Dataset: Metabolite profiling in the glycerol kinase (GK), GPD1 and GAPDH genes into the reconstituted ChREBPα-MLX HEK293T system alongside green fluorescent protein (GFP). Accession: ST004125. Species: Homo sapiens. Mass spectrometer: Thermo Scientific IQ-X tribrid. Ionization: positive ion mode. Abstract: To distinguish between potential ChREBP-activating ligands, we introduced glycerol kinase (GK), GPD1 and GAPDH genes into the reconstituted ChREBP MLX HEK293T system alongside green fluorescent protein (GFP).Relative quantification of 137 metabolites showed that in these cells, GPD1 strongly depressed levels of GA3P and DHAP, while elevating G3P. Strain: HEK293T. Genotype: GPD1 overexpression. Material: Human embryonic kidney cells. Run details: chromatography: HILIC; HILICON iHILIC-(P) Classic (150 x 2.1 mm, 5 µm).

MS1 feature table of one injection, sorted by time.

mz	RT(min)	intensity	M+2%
295.006	5.86	4.6e4	-
164.038	5.86	4.5e4	-
191.032	5.88	2.1e5	-
98.984	5.88	9.1e4	-
167.070	5.88	7.1e4	-
114.893	5.88	6.0e4	-
216.030	5.88	4.5e4	-
199.072	5.91	2.5e5	-
257.125	5.91	1.7e5	-
106.050	5.91	1.7e5	-
172.133	5.91	1.2e5	-
209.069	5.91	1.2e5	-
205.119	5.91	9.8e4	-
232.004	5.91	9.0e4	-
164.057	5.91	8.2e4	-
204.028	5.91	6.8e4	-
254.102	5.91	6.4e4	-
165.069	5.91	3.3e4	-
276.119	5.93	4.9e5	-
235.093	5.93	2.5e5	-
272.090	5.93	1.9e5	-
234.078	5.93	1.2e5	-
294.119	5.93	1.1e5	-
340.162	5.93	9.6e4	-
214.949	5.93	7.3e4	-
458.154	5.93	7.1e4	-
357.178	5.93	6.3e4	-
230.923	5.93	5.8e4	-
274.086	5.93	5.8e4	-
182.067	5.93	4.9e4	-
307.166	5.93	4.4e4	-
602.339	5.93	4.3e4	-
378.134	5.93	4.1e4	-
401.204	5.93	4.0e4	-
118.081	5.96	5.0e5	-
158.118	5.96	3.7e5	-
190.108	5.96	3.2e5	-
84.081	5.96	2.1e5	-
80.049	5.96	9.4e4	-
380.113	5.96	9.0e4	-
279.101	5.96	8.1e4	-
356.219	5.96	7.2e4	-
168.077	5.96	6.1e4	-
191.103	5.96	5.3e4	-
318.167	5.96	5.1e4	-
96.081	5.96	4.7e4	-
117.749	5.96	4.6e4	-
262.051	5.96	3.6e4	-
394.183	5.98	6.4e5	-
292.151	5.98	4.3e5	-
147.076	5.98	2.7e5	-
163.054	5.98	1.8e5	-
196.064	5.98	1.5e5	-
177.087	5.98	1.4e5	-
73.078	5.98	1.2e5	-
406.183	5.98	1.1e5	-
218.103	5.98	7.0e4	-
331.162	5.98	7.0e4	-
215.043	5.98	5.6e4	-
698.389	5.98	3.6e4	-
72.083	6.01	3.9e5	-
118.093	6.01	2.8e5	-
421.202	6.01	9.4e4	-
162.113	6.01	8.6e4	-
118.092	6.03	6.2e5	-
601.334	6.06	2.1e5	-
98.060	6.06	2.0e5	-
115.742	6.08	6.3e5	-
268.104	6.08	6.2e5	-
420.198	6.08	5.5e5	-
220.118	6.11	4.8e5	-
261.145	6.11	3.9e5	-
154.027	6.11	3.7e5	-
171.138	6.11	3.2e5	-
116.059	6.18	3.5e5	-
116.088	6.18	2.4e5	-
133.105	6.18	1.9e5	-
116.063	6.20	5.7e5	-
247.129	6.20	2.3e5	-
327.159	6.23	5.5e5	-
208.048	6.23	3.4e5	-
660.064	6.23	1.4e5	-
298.097	6.23	1.1e5	-
218.114	6.25	4.5e5	-
146.092	6.25	4.4e5	-
214.091	6.25	2.8e5	-
501.055	6.25	2.6e5	-
130.159	6.25	2.4e5	-
248.124	6.25	1.8e5	-
112.896	6.25	1.7e5	-
202.119	6.25	1.7e5	-
230.104	6.25	1.4e5	-
658.067	6.25	1.2e5	-
275.124	6.25	1.1e5	-
109.076	6.25	9.1e4	-
710.072	6.25	8.4e4	-
216.123	6.25	6.8e4	-
203.053	6.28	6.1e5	-
144.102	6.28	4.4e5	-
143.082	6.28	3.1e5	-
